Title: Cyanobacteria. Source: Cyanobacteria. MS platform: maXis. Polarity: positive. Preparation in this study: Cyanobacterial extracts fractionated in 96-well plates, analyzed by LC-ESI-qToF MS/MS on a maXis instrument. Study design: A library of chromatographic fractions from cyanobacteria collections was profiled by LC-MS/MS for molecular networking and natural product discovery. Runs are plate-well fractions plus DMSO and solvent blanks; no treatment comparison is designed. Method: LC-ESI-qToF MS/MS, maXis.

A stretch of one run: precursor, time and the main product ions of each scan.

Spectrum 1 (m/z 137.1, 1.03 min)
{90.5, 0.585} / {98.0, 0.604} / {99.5, 0.316} / {100.0, 0.099} / {107.0, 1.000} / {107.5, 0.132} / {108.5, 0.428} / {116.0, 0.841} / {116.5, 0.091} / {135.0, 0.090}

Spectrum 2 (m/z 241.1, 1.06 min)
{117.0, 0.073} / {137.0, 0.065} / {140.1, 0.062} / {153.8, 0.084} / {163.0, 0.070} / {163.0, 1.000} / {164.6, 0.094} / {179.0, 0.076} / {181.0, 0.412} / {199.0, 0.138}

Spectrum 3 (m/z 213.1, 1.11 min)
{98.0, 0.343} / {99.5, 0.213} / {107.0, 0.305} / {116.0, 0.249} / {137.0, 0.863} / {137.5, 0.277} / {138.0, 0.350} / {146.0, 1.000} / {146.5, 0.205} / {176.0, 0.226}

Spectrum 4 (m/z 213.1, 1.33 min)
{90.5, 0.263} / {98.0, 0.150} / {99.5, 0.202} / {107.0, 0.341} / {107.5, 0.173} / {116.0, 0.164} / {137.0, 0.746} / {146.0, 1.000} / {146.5, 0.230} / {176.0, 0.256}

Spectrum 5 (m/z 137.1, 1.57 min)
{90.5, 0.553} / {98.0, 0.526} / {99.5, 0.366} / {100.5, 0.080} / {107.0, 0.600} / {108.5, 0.470} / {116.0, 1.000} / {117.0, 0.075} / {118.5, 0.082} / {125.0, 0.123}

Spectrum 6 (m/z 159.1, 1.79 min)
{90.5, 0.277} / {98.0, 0.715} / {99.5, 0.306} / {107.0, 1.000} / {107.5, 0.289} / {108.0, 0.258} / {116.0, 0.978} / {137.0, 0.393} / {146.0, 0.618} / {147.0, 0.161}

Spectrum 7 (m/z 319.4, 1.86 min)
{151.9, 0.080} / {163.0, 1.000} / {165.0, 0.175} / {180.9, 0.064} / {181.0, 0.211} / {181.9, 0.075} / {206.5, 0.065} / {241.0, 0.397} / {242.0, 0.146} / {259.0, 0.080}

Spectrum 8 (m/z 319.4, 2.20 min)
{85.0, 0.075} / {163.0, 1.000} / {165.0, 0.083} / {181.0, 0.293} / {182.0, 0.081} / {240.0, 0.099} / {241.0, 0.244} / {242.0, 0.081} / {243.0, 0.081} / {319.2, 0.098}

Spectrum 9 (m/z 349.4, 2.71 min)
{160.1, 0.079} / {164.1, 0.085} / {228.9, 0.131} / {230.9, 0.077} / {240.4, 0.079} / {273.9, 0.112} / {334.8, 0.074} / {347.2, 0.076} / {347.3, 0.096} / {349.2, 1.000}

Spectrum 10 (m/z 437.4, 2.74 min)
{90.5, 0.084} / {182.9, 0.084} / {272.4, 0.079} / {272.9, 0.073} / {317.9, 0.077} / {384.4, 0.077} / {387.5, 0.076} / {392.2, 0.071} / {401.7, 0.090} / {437.2, 1.000}

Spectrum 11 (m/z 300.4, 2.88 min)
{140.1, 0.103} / {173.7, 0.048} / {178.9, 0.052} / {221.0, 0.082} / {223.9, 0.079} / {263.7, 0.057} / {277.5, 0.049} / {298.0, 0.054} / {300.3, 1.000} / {300.8, 0.627}

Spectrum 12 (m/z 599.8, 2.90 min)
{140.1, 0.154} / {308.8, 0.067} / {359.2, 0.062} / {384.9, 0.064} / {421.6, 0.063} / {438.8, 0.064} / {529.0, 0.059} / {533.0, 0.067} / {544.6, 0.064} / {599.5, 1.000}

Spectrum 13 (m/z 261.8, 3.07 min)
{168.9, 0.490} / {181.0, 0.434} / {183.1, 1.000} / {184.1, 0.441} / {192.1, 0.398} / {204.6, 0.398} / {240.0, 0.490} / {260.3, 0.902} / {261.6, 1.000} / {262.1, 0.475}

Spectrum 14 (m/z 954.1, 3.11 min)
{198.9, 0.094} / {488.3, 1.000} / {488.4, 0.083} / {489.3, 0.251} / {491.3, 0.088} / {601.9, 0.088} / {730.2, 0.088} / {829.9, 0.088} / {866.8, 0.092} / {867.3, 0.079}

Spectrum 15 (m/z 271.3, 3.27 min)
{80.7, 0.057} / {141.5, 0.062} / {165.1, 0.065} / {174.1, 0.066} / {195.0, 0.138} / {226.1, 0.059} / {243.9, 0.062} / {252.6, 0.068} / {253.1, 0.063} / {271.2, 1.000}

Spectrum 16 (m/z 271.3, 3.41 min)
{74.5, 0.072} / {191.1, 0.074} / {192.0, 0.073} / {194.1, 0.076} / {207.2, 0.073} / {231.2, 0.229} / {243.9, 0.082} / {258.1, 0.087} / {260.0, 0.069} / {271.2, 1.000}

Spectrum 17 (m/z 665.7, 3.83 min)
{161.1, 0.062} / {275.9, 0.060} / {319.2, 0.068} / {345.3, 0.088} / {534.3, 0.066} / {573.8, 0.089} / {581.1, 0.066} / {598.5, 0.064} / {641.3, 0.061} / {665.4, 1.000}

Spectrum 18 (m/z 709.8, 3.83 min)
{130.0, 0.069} / {300.9, 0.068} / {455.9, 0.065} / {467.8, 0.069} / {554.2, 0.059} / {632.8, 0.066} / {640.7, 0.061} / {648.2, 0.061} / {648.7, 0.063} / {709.4, 1.000}

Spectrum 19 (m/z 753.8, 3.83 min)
{91.0, 0.082} / {135.0, 0.086} / {405.0, 0.089} / {527.3, 0.079} / {554.9, 0.110} / {581.7, 0.094} / {595.4, 0.089} / {621.4, 0.101} / {708.9, 0.084} / {753.5, 1.000}

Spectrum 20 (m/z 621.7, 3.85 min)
{159.0, 0.037} / {167.1, 0.038} / {258.2, 0.035} / {361.8, 0.031} / {418.4, 0.038} / {438.2, 0.035} / {499.0, 0.034} / {574.8, 0.031} / {599.7, 0.035} / {621.4, 1.000}

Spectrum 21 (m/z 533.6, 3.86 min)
{224.5, 0.075} / {332.6, 0.078} / {379.2, 0.068} / {384.5, 0.075} / {388.9, 0.063} / {391.9, 0.063} / {437.2, 0.063} / {455.9, 0.063} / {531.1, 0.060} / {533.3, 1.000}

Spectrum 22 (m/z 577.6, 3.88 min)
{265.1, 0.025} / {288.9, 0.029} / {310.1, 0.026} / {317.1, 0.033} / {339.2, 0.029} / {346.2, 0.031} / {405.0, 0.029} / {449.1, 0.026} / {577.4, 1.000} / {578.0, 0.033}

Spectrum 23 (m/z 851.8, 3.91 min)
{87.7, 0.066} / {226.9, 0.052} / {422.2, 0.054} / {437.2, 1.000} / {438.2, 0.206} / {439.2, 0.110} / {699.0, 0.053} / {701.8, 0.049} / {706.9, 0.054} / {765.7, 0.056}

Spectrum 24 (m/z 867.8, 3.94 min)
{389.1, 0.032} / {453.2, 1.000} / {454.2, 0.239} / {454.2, 0.045} / {455.2, 0.147} / {456.2, 0.060} / {679.8, 0.033} / {731.2, 0.034} / {769.2, 0.032} / {774.4, 0.034}

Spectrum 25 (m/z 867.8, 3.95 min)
{437.2, 0.032} / {453.2, 1.000} / {454.2, 0.291} / {455.2, 0.108} / {456.2, 0.023}

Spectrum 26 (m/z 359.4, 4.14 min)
{134.1, 0.075} / {220.9, 0.103} / {229.1, 0.073} / {243.0, 0.092} / {263.7, 0.073} / {295.0, 0.072} / {320.0, 0.072} / {348.4, 0.075} / {357.2, 0.135} / {359.2, 1.000}

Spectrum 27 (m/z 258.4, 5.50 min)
{121.1, 0.085} / {135.0, 0.083} / {157.0, 0.078} / {180.0, 0.095} / {198.0, 0.087} / {211.1, 0.081} / {218.1, 0.078} / {239.0, 0.075} / {256.3, 0.112} / {258.3, 1.000}

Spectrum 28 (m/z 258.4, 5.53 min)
{55.5, 0.061} / {145.1, 0.059} / {168.1, 0.072} / {186.1, 0.060} / {186.9, 0.061} / {197.0, 0.081} / {242.1, 0.057} / {252.1, 0.061} / {256.3, 0.095} / {258.3, 1.000}

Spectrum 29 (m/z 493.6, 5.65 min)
{101.0, 0.110} / {133.1, 0.106} / {171.1, 0.102} / {220.9, 0.123} / {288.9, 0.231} / {297.2, 0.108} / {339.9, 0.102} / {449.1, 0.104} / {490.3, 0.106} / {493.3, 1.000}

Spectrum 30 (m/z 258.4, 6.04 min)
{116.1, 0.060} / {117.1, 0.072} / {130.6, 0.057} / {147.0, 0.057} / {198.0, 0.103} / {211.2, 0.066} / {240.3, 0.062} / {256.3, 0.175} / {256.3, 0.111} / {258.3, 1.000}
